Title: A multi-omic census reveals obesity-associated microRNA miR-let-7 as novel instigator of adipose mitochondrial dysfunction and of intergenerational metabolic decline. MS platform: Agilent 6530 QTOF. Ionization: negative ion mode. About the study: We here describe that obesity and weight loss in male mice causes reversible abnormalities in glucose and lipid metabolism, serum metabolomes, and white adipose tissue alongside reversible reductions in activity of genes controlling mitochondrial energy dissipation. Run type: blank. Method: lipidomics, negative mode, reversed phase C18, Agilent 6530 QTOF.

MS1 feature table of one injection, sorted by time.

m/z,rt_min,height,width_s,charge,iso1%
373.016,1.27,1.3e3,18,-,-
817.203,1.27,1.1e3,8,-,-
441.266,1.28,1.5e3,4,-,-
381.241,1.28,1.4e3,4,-,-
498.306,1.28,1.3e3,2,-,-
413.277,1.28,1.3e3,10,-,-
283.114,1.28,1.2e3,5,-,-
253.033,1.29,1.4e3,5,-,-
267.095,1.29,1.0e3,8,-,-
271.230,1.30,1.1e3,8,-,-
441.000,1.30,1.0e3,12,-,-
718.425,1.31,9.7e2,10,-,-
219.008,1.31,1.6e3,15,-,-
678.291,1.31,1.5e3,6,-,-
654.330,1.31,1.2e3,5,-,-
604.308,1.31,1.0e3,10,-,-
565.183,1.32,1.6e3,6,-,-
221.017,1.32,1.5e3,2,-,-
202.036,1.32,1.3e3,2,-,-
390.293,1.32,9.6e2,10,-,-
403.009,1.32,9.3e2,6,-,-
628.309,1.33,1.1e3,6,-,-
381.234,1.33,9.6e2,3,-,-
368.236,1.35,9.3e2,8,-,-
520.910,1.35,9.2e2,10,-,-
297.246,1.36,1.5e3,26,-,-
337.227,1.36,1.3e3,21,-,-
366.236,1.36,1.0e3,3,-,-
291.013,1.37,1.7e3,7,-,-
321.003,1.37,1.2e3,17,-,-
203.030,1.37,9.5e2,7,-,-
226.983,1.38,1.3e3,7,-,-
610.305,1.38,1.1e3,7,-,-
634.265,1.39,1.7e3,8,1,43
282.254,1.39,1.4e3,33,-,-
335.037,1.39,1.2e3,12,-,-
96.972,1.40,1.3e3,46,-,-
337.233,1.41,1.3e3,5,-,-
381.237,1.41,1.1e3,5,-,-
557.335,1.41,1.1e3,13,-,-
195.088,1.42,1.5e3,15,-,-
146.975,1.42,1.3e3,11,-,-
629.195,1.42,1.2e3,6,-,-
543.337,1.42,1.1e3,13,-,-
202.035,1.42,1.1e3,18,-,-
441.256,1.43,1.1e3,20,-,-
693.418,1.44,9.3e2,9,-,-
291.013,1.45,1.6e3,12,-,-
956.970,1.45,1.0e3,10,-,-
375.183,1.45,9.7e2,6,-,-
539.241,1.46,1.2e3,8,-,-
269.246,1.46,1.1e3,3,-,-
537.276,1.47,1.1e3,5,-,-
179.058,1.47,1.1e3,2,-,-
590.239,1.48,1.6e3,6,-,-
359.003,1.48,1.4e3,11,-,-
203.029,1.48,1.0e3,7,-,-
478.994,1.49,1.0e3,8,-,-
555.293,1.50,1.8e3,7,-,-
225.010,1.50,1.7e3,4,-,-
291.202,1.50,1.7e3,36,-,-
292.029,1.50,1.5e3,2,-,-
282.257,1.50,9.9e2,2,-,-
253.034,1.54,1.2e3,12,-,-
283.040,1.55,1.3e3,3,-,-
401.135,1.55,1.1e3,15,-,-
381.237,1.55,1.2e3,27,-,-
269.247,1.55,1.1e3,6,-,-
314.983,1.56,9.2e2,10,-,-
292.036,1.57,1.3e3,4,-,-
337.221,1.57,1.1e3,5,-,-
171.102,1.58,1.4e3,9,-,-
422.152,1.58,1.3e3,10,-,-
145.053,1.58,9.7e2,4,-,-
325.187,1.59,1.2e3,5,-,-
423.153,1.60,1.5e3,14,-,-
586.349,1.60,1.2e3,13,-,-
294.185,1.60,9.2e2,12,-,-
305.219,1.60,1.4e3,14,-,-
731.430,1.60,1.1e3,12,1,54
500.175,1.60,1.1e3,4,-,-
352.216,1.60,9.2e2,13,-,-
221.016,1.61,1.6e3,5,-,-
417.322,1.61,1.2e3,25,-,-
253.143,1.63,9.3e2,11,-,-
475.215,1.64,1.1e3,14,-,-
266.151,1.64,1.0e3,6,-,-
469.288,1.64,9.3e2,4,-,-
138.023,1.65,1.5e3,19,-,-
283.036,1.65,1.3e3,13,-,-
179.059,1.65,1.2e3,6,-,-
240.982,1.65,1.2e3,6,-,-
213.189,1.65,1.7e3,5,-,-
146.974,1.66,1.6e3,36,-,-
155.008,1.66,1.6e3,5,-,-
160.978,1.66,9.5e2,12,-,-
358.999,1.68,1.3e3,5,-,-
401.138,1.68,1.3e3,14,-,-
226.981,1.68,1.1e3,4,-,-
448.186,1.68,9.8e2,5,-,-
349.244,1.70,1.4e3,7,-,-
253.033,1.70,1.1e3,14,-,-
417.322,1.70,1.1e3,17,-,-
359.003,1.70,1.2e3,12,-,-
283.041,1.74,1.4e3,10,-,-
687.413,1.74,1.2e3,9,1,66
255.017,1.74,1.1e3,6,-,-
160.978,1.74,9.5e2,15,-,-
423.273,1.75,1.6e3,6,1,40
373.013,1.75,1.4e3,20,-,-
292.035,1.75,1.2e3,2,-,-
146.977,1.76,1.2e3,3,-,-
542.325,1.76,1.0e3,12,-,-
377.096,1.76,9.3e2,9,-,-
485.277,1.77,9.6e2,5,-,-
475.211,1.77,9.3e2,4,-,-
221.019,1.79,1.5e3,10,-,-
195.083,1.79,1.2e3,8,-,-
629.194,1.79,1.2e3,6,-,-
423.149,1.79,1.4e3,3,-,-
482.151,1.79,1.1e3,14,-,-
170.947,1.79,9.1e2,10,-,-
311.174,1.80,1.1e3,7,-,-
253.037,1.81,1.1e3,8,-,-
197.054,1.82,1.6e3,35,-,-
171.103,1.82,1.3e3,9,-,-
195.088,1.83,1.3e3,4,-,-
383.175,1.83,1.0e3,13,-,-
226.983,1.83,9.5e2,11,-,-
219.006,1.84,1.3e3,9,-,-
301.004,1.85,1.1e3,6,-,-
269.246,1.85,1.1e3,3,-,-
195.999,1.88,1.1e3,6,-,-
277.190,1.88,1.0e3,4,-,-
297.247,1.89,1.1e3,34,-,-
325.184,1.89,9.2e2,14,-,-
266.155,1.89,9.5e2,3,-,-
497.295,1.90,1.4e3,10,-,-
643.385,1.91,1.4e3,11,1,43
345.074,1.91,1.3e3,10,-,-
311.174,1.91,1.0e3,11,-,-
693.205,1.92,1.1e3,7,-,-
335.035,1.92,1.0e3,8,-,-
422.147,1.93,1.4e3,8,-,-
291.011,1.93,1.4e3,18,-,-
483.137,1.94,9.9e2,22,-,-
283.040,1.94,1.3e3,12,-,-
337.229,1.95,1.3e3,23,-,-
155.005,1.96,1.7e3,11,-,-
181.075,1.97,1.2e3,9,-,-
202.037,1.97,1.1e3,10,-,-
255.014,1.97,1.0e3,14,-,-
221.014,1.98,1.4e3,5,-,-
305.217,1.98,1.3e3,15,-,-
277.190,1.98,1.0e3,2,-,-
423.152,1.99,1.5e3,17,-,-
441.255,2.00,1.3e3,20,-,-
983.009,2.00,1.3e3,40,-,-
422.156,2.00,1.1e3,4,-,-
362.984,2.00,9.1e2,22,-,-
282.259,2.01,1.0e3,3,-,-
226.984,2.01,9.9e2,3,-,-
96.972,2.02,1.3e3,59,-,-
629.194,2.02,1.0e3,10,-,-
160.978,2.02,9.3e2,29,-,-
417.322,2.03,1.0e3,16,-,-
335.041,2.03,9.2e2,5,-,-
269.245,2.04,1.1e3,10,-,-
240.980,2.05,1.1e3,49,-,-
378.103,2.05,9.7e2,10,-,-
381.237,2.05,9.5e2,5,-,-
277.188,2.07,1.2e3,4,-,-
430.320,2.07,1.1e3,5,-,-
599.362,2.08,1.4e3,10,-,-
543.303,2.08,1.3e3,7,1,44
321.003,2.08,1.1e3,12,-,-
454.121,2.10,1.7e3,82,-,-
146.971,2.10,1.4e3,4,-,-
155.008,2.11,1.7e3,8,-,-
219.006,2.11,1.4e3,3,-,-
403.125,2.11,1.1e3,45,-,-
171.102,2.12,1.3e3,24,-,-
240.977,2.12,1.1e3,13,-,-
314.986,2.12,9.9e2,9,-,-
196.000,2.12,9.2e2,4,-,-
291.015,2.13,1.5e3,11,-,-
202.033,2.13,9.2e2,2,-,-
676.387,2.13,9.8e2,5,1,46
693.204,2.13,9.1e2,13,-,-
283.037,2.14,1.1e3,5,-,-
441.002,2.14,9.9e2,20,-,-
253.140,2.15,1.2e3,17,-,-
277.210,2.16,1.6e3,3,-,-
180.975,2.17,9.7e2,17,-,-
255.015,2.18,1.3e3,19,-,-
146.975,2.18,1.2e3,2,-,-
475.213,2.18,1.0e3,29,-,-
314.983,2.18,9.8e2,12,-,-
157.125,2.18,1.0e3,39,-,-
455.107,2.18,1.0e3,32,-,-
